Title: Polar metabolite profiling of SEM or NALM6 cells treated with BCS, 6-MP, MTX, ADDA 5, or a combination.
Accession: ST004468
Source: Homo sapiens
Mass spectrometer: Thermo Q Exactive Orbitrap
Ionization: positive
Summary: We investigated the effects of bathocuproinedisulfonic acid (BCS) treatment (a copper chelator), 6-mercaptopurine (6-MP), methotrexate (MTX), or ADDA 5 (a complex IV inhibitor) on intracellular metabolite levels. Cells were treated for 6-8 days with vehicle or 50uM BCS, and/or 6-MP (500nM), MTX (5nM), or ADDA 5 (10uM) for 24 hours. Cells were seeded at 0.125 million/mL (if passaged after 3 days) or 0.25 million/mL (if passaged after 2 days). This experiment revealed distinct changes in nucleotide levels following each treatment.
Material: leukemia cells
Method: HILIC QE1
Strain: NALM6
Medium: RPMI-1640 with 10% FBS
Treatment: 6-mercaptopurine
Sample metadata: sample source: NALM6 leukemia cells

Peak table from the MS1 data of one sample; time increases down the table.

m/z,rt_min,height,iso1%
384.295,2.12,2.9e5,-
401.108,2.12,2.8e5,-
211.169,2.12,2.5e5,-
193.158,2.12,2.5e5,-
276.195,2.12,2.4e5,-
105.033,2.12,2.2e5,-
241.179,2.12,2.1e5,-
172.133,2.12,2.0e5,-
213.148,2.12,2.0e5,-
223.169,2.12,1.9e5,-
197.153,2.12,1.6e5,-
250.062,2.14,7.6e5,-
312.114,2.14,7.2e5,-
124.123,2.14,5.7e5,-
269.138,2.14,5.6e5,-
494.324,2.14,5.6e5,-
209.153,2.14,5.4e5,-
378.075,2.14,4.9e5,-
203.062,2.14,3.7e5,-
352.320,2.14,3.6e5,-
517.120,2.14,3.4e5,-
103.086,2.14,3.4e5,-
225.196,2.14,3.2e5,-
235.153,2.14,3.2e5,-
193.122,2.14,2.9e5,-
814.685,2.14,2.8e5,-
181.122,2.14,2.8e5,-
288.253,2.14,2.7e5,-
102.091,2.14,2.0e5,-
396.199,2.14,1.9e5,-
749.163,2.14,1.9e5,-
608.389,2.14,1.8e5,-
237.184,2.14,1.7e5,-
482.360,2.14,1.7e5,-
225.148,2.14,1.7e5,-
508.375,2.14,1.6e5,-
320.069,2.17,7.9e5,-
192.138,2.17,6.9e5,-
295.211,2.17,6.5e5,-
101.071,2.17,6.3e5,-
214.180,2.17,5.8e5,-
85.076,2.17,5.3e5,-
520.333,2.17,4.6e5,-
167.106,2.17,3.5e5,-
260.185,2.17,2.9e5,-
211.132,2.17,2.0e5,-
87.055,2.17,1.9e5,-
131.085,2.17,1.5e5,-
368.036,2.20,7.2e5,-
515.068,2.20,7.2e5,-
529.047,2.20,6.4e5,-
236.047,2.20,6.1e5,-
242.174,2.20,5.6e5,-
536.096,2.20,3.7e5,-
184.169,2.20,3.4e5,-
400.243,2.20,3.2e5,-
305.076,2.20,3.0e5,-
403.070,2.20,2.6e5,-
149.132,2.20,1.8e5,-
432.280,2.22,6.9e5,-
445.052,2.22,6.9e5,-
124.095,2.22,6.4e5,-
269.164,2.22,4.8e5,-
476.306,2.22,4.6e5,-
343.295,2.22,3.7e5,-
163.133,2.22,3.1e5,-
124.097,2.22,2.8e5,-
240.159,2.22,2.8e5,-
115.050,2.22,2.5e5,-
346.156,2.22,2.5e5,-
528.179,2.25,8.0e5,-
216.195,2.25,5.7e5,-
482.062,2.25,5.7e5,-
358.064,2.25,5.0e5,-
219.056,2.25,4.5e5,-
258.169,2.25,3.6e5,-
302.195,2.25,3.5e5,-
209.092,2.25,2.9e5,-
183.101,2.25,2.9e5,-
307.092,2.25,2.8e5,-
476.075,2.25,2.3e5,-
367.005,2.25,2.3e5,-
219.076,2.25,2.1e5,-
331.139,2.25,1.9e5,-
522.080,2.28,7.5e5,-
419.119,2.28,7.4e5,-
506.086,2.28,7.1e5,-
341.170,2.28,6.2e5,-
437.075,2.28,6.2e5,-
818.636,2.28,5.8e5,39
222.123,2.28,5.2e5,-
364.059,2.28,4.4e5,-
423.150,2.28,4.4e5,-
308.087,2.28,3.8e5,-
421.135,2.28,3.8e5,-
352.132,2.28,3.7e5,-
363.079,2.28,3.4e5,-
239.139,2.28,3.4e5,-
294.108,2.28,3.1e5,-
552.091,2.28,3.1e5,-
380.108,2.28,3.0e5,-
502.243,2.28,2.9e5,-
253.118,2.28,2.7e5,-
292.092,2.28,2.3e5,-
413.021,2.28,1.6e5,-
298.110,2.28,1.6e5,-
156.138,2.28,1.5e5,-
261.134,2.30,5.7e5,-
435.150,2.30,4.9e5,-
239.082,2.30,4.7e5,-
844.652,2.30,3.3e5,-
394.070,2.30,2.6e5,-
120.102,2.30,2.4e5,-
238.967,2.30,2.2e5,-
387.129,2.30,2.0e5,-
312.082,2.30,1.9e5,-
350.157,2.30,1.8e5,-
280.092,2.33,7.4e5,-
296.087,2.33,6.2e5,-
493.119,2.33,6.2e5,-
295.053,2.33,4.8e5,-
328.077,2.33,4.5e5,-
282.108,2.33,4.5e5,-
239.046,2.33,2.7e5,-
163.050,2.33,1.9e5,-
414.005,2.33,1.9e5,-
171.112,2.39,8.0e5,-
256.175,2.39,7.6e5,-
147.055,2.39,7.1e5,-
150.078,2.39,5.4e5,-
355.172,2.39,4.6e5,-
299.003,2.39,4.5e5,-
261.048,2.39,4.0e5,-
251.175,2.39,3.7e5,-
193.060,2.39,3.3e5,-
288.082,2.39,3.0e5,-
319.101,2.39,2.9e5,-
277.043,2.39,2.9e5,-
180.101,2.39,2.9e5,-
330.336,2.39,2.8e5,-
314.098,2.39,2.7e5,-
253.081,2.39,2.6e5,-
249.106,2.39,2.6e5,-
227.019,2.39,2.5e5,-
181.034,2.39,2.2e5,-
256.069,2.39,2.2e5,-
159.055,2.39,1.9e5,-
271.094,2.39,1.8e5,-
404.075,2.41,8.1e5,-
261.086,2.41,7.1e5,-
450.096,2.41,6.1e5,-
232.108,2.41,5.9e5,-
309.107,2.41,5.6e5,-
389.060,2.41,4.9e5,-
315.010,2.41,3.2e5,-
260.102,2.41,2.2e5,-
264.098,2.44,3.7e5,-
208.015,2.44,2.7e5,-
555.110,2.44,2.4e5,-
247.118,2.44,2.4e5,-
363.058,2.44,2.2e5,-
535.021,2.44,2.2e5,-
351.082,2.47,6.1e5,-
322.103,2.47,5.5e5,-
278.113,2.47,5.5e5,-
196.096,2.47,5.2e5,-
220.071,2.47,4.7e5,-
233.091,2.47,4.2e5,-
395.054,2.47,3.0e5,-
290.113,2.47,3.0e5,-
274.273,2.47,3.0e5,-
722.509,2.47,2.8e5,-
369.038,2.47,2.6e5,-
260.064,2.47,2.2e5,-
136.075,2.47,2.2e5,-
470.048,2.47,2.0e5,-
221.055,2.47,1.9e5,-
404.031,2.49,6.0e5,-
184.060,2.49,5.6e5,-
176.081,2.49,5.6e5,-
212.149,2.49,3.8e5,-
174.149,2.49,3.6e5,-
152.070,2.49,2.7e5,-
235.107,2.49,2.5e5,-
343.077,2.49,2.2e5,-
237.098,2.52,4.2e5,-
167.087,2.52,2.4e5,-
124.124,2.55,3.6e5,-
295.092,2.57,6.0e5,-
249.086,2.57,5.3e5,-
478.091,2.57,5.1e5,-
236.103,2.57,4.9e5,-
368.081,2.57,4.8e5,-
179.081,2.57,4.4e5,-
413.126,2.57,4.1e5,-
408.139,2.57,3.8e5,-
222.087,2.57,3.8e5,-
540.135,2.57,3.5e5,-
333.155,2.57,3.0e5,-
214.107,2.57,3.0e5,-
220.107,2.57,3.0e5,-
631.079,2.57,2.8e5,-
311.087,2.57,2.3e5,-
181.097,2.57,2.2e5,-
238.064,2.57,2.2e5,-
308.123,2.57,2.2e5,-
135.080,2.57,2.0e5,-
200.164,2.57,1.7e5,-
117.102,2.57,1.6e5,-
166.073,2.57,1.3e5,-
393.069,2.60,4.3e5,-
167.070,2.60,4.2e5,-
167.138,2.60,3.4e5,-
238.118,2.60,3.3e5,-
211.107,2.60,3.3e5,-
217.108,2.60,2.8e5,-
300.289,2.60,2.6e5,-
306.263,2.60,2.6e5,-
240.180,2.60,2.5e5,-
191.081,2.60,2.4e5,-
221.169,2.60,2.2e5,-
115.050,2.60,1.8e5,-
420.085,2.60,1.8e5,-
356.036,2.60,1.8e5,-
234.148,2.60,1.6e5,-
208.108,2.63,6.6e5,-
119.085,2.63,4.3e5,-
149.064,2.63,2.3e5,-
178.061,2.63,2.2e5,-
414.005,2.63,2.1e5,-
138.055,2.65,8.0e5,-
138.074,2.65,7.7e5,-
193.077,2.65,6.2e5,-
224.102,2.65,5.6e5,-
269.076,2.65,5.4e5,-
119.060,2.65,4.4e5,-
271.055,2.65,3.9e5,-
226.118,2.65,2.7e5,-
228.069,2.65,2.6e5,-
352.113,2.65,2.4e5,-
140.034,2.65,2.4e5,-
240.097,2.65,2.2e5,-
142.122,2.65,2.2e5,-
349.150,2.65,2.1e5,-
152.034,2.65,2.0e5,-
192.081,2.65,1.9e5,-
213.058,2.65,1.8e5,-
91.724,2.65,1.4e5,-
135.055,2.68,6.5e5,-
124.124,2.68,5.7e5,-
124.096,2.68,4.2e5,-
163.050,2.68,2.2e5,-
160.075,2.71,4.8e5,-
169.133,2.71,4.0e5,-
209.092,2.71,3.1e5,-
350.098,2.71,2.9e5,-
546.077,2.71,2.3e5,-
148.087,2.71,2.3e5,-
104.070,2.71,2.0e5,-
352.059,2.71,2.0e5,-
172.096,2.71,1.9e5,-
102.091,2.71,1.7e5,-
354.227,2.71,1.7e5,-
569.040,2.71,1.5e5,-
166.086,2.71,1.5e5,-
168.123,2.73,8.1e5,-
267.097,2.73,7.8e5,-
138.091,2.73,7.3e5,-
358.367,2.73,6.9e5,-
341.043,2.73,5.8e5,-
130.086,2.73,5.7e5,-
281.139,2.73,5.5e5,-
351.064,2.73,5.2e5,-
194.092,2.73,5.1e5,-
341.117,2.73,4.8e5,-
170.117,2.73,4.4e5,-
475.074,2.73,4.3e5,-
444.379,2.73,3.5e5,-
451.026,2.73,3.3e5,-
207.076,2.73,3.2e5,-
89.059,2.73,3.2e5,-
237.086,2.73,2.8e5,-
255.097,2.73,2.8e5,-
181.026,2.73,2.8e5,-
289.129,2.73,2.6e5,-
775.602,2.73,2.4e5,-
188.128,2.73,2.3e5,-
277.129,2.73,2.3e5,-
223.071,2.73,2.1e5,-
117.066,2.73,2.0e5,-
87.055,2.73,1.9e5,-
81.394,2.73,1.8e5,-
265.081,2.73,1.7e5,-
229.070,2.76,7.0e5,-
312.114,2.76,6.4e5,-
721.506,2.76,6.3e5,45
324.064,2.76,5.4e5,-
506.257,2.76,4.8e5,-
124.094,2.76,4.6e5,-
294.115,2.76,3.8e5,-
396.198,2.76,3.4e5,-
491.104,2.76,3.4e5,-
107.060,2.76,3.3e5,-
378.169,2.76,3.0e5,-
445.177,2.76,2.6e5,-
124.076,2.76,2.4e5,-
219.124,2.76,2.4e5,-
356.167,2.76,2.3e5,-
349.048,2.76,1.9e5,-
548.228,2.79,2.0e5,-
126.102,2.79,1.5e5,-
170.044,2.81,4.4e5,-
299.087,2.81,3.2e5,-
192.076,2.81,2.3e5,-
112.075,2.81,2.3e5,-
423.150,2.81,2.2e5,-
203.175,2.81,2.0e5,-
312.126,2.81,2.0e5,-
203.081,2.81,1.9e5,-
178.097,2.84,7.2e5,-
518.256,2.84,6.8e5,34
420.331,2.84,5.8e5,-
246.169,2.84,5.7e5,-
443.092,2.84,5.5e5,-
171.076,2.84,5.5e5,-
111.091,2.84,4.9e5,-
208.154,2.84,4.3e5,-
296.123,2.84,4.3e5,-
310.110,2.84,4.2e5,-
438.220,2.84,4.0e5,-
226.070,2.84,3.8e5,-
285.107,2.84,3.8e5,-
280.129,2.84,3.7e5,-
278.074,2.84,3.5e5,-
188.055,2.84,3.2e5,-
461.358,2.84,2.8e5,-
110.060,2.84,2.4e5,-
367.059,2.84,2.2e5,-
238.089,2.84,2.1e5,-
159.157,2.84,2.1e5,-
467.123,2.84,2.0e5,-
282.116,2.84,1.5e5,-
247.088,2.87,4.8e5,-
435.219,2.87,4.7e5,-
182.092,2.87,4.4e5,-
461.206,2.87,4.0e5,-
659.074,2.87,3.9e5,-
239.102,2.87,3.9e5,-
307.038,2.87,3.6e5,-
154.097,2.87,3.5e5,-
468.107,2.87,2.9e5,-
113.107,2.87,2.8e5,-
164.082,2.87,2.6e5,-
492.014,2.87,2.5e5,-
349.096,2.87,2.4e5,-
134.081,2.87,2.4e5,-
298.139,2.87,2.3e5,-
122.071,2.87,2.3e5,-
103.086,2.87,2.3e5,-
311.123,2.87,2.1e5,-
472.915,2.87,1.7e5,-
410.373,2.87,1.6e5,-
328.077,2.87,1.6e5,-
117.102,2.87,1.6e5,-
86.060,2.87,1.4e5,-
212.102,2.89,7.2e5,-
498.879,2.89,3.4e5,-
283.055,2.89,3.1e5,-
180.065,2.89,2.0e5,-
206.066,2.89,1.8e5,-
465.074,2.89,1.6e5,-
204.123,2.89,1.5e5,-
371.108,2.92,5.3e5,-
355.063,2.92,4.7e5,-
411.096,2.92,4.3e5,-
281.113,2.92,3.6e5,-
190.061,2.92,3.4e5,-
207.124,2.92,2.9e5,-
210.087,2.92,2.9e5,-
194.044,2.92,2.5e5,-
284.124,2.92,2.5e5,-
337.113,2.92,2.3e5,-
910.847,2.92,2.0e5,-
89.071,2.95,2.2e5,-
226.083,2.95,1.5e5,-
252.097,2.95,1.4e5,-
394.124,3.00,7.7e5,-
878.876,3.00,7.4e5,42
234.133,3.00,6.4e5,-
479.945,3.00,6.2e5,-
253.081,3.00,5.7e5,-
167.092,3.00,5.2e5,-
474.009,3.00,4.7e5,-
396.139,3.00,4.2e5,-
200.055,3.00,4.1e5,-
80.020,3.00,4.0e5,-
290.086,3.00,3.7e5,-
152.081,3.00,3.7e5,-
245.113,3.00,3.2e5,-
96.044,3.00,3.1e5,-
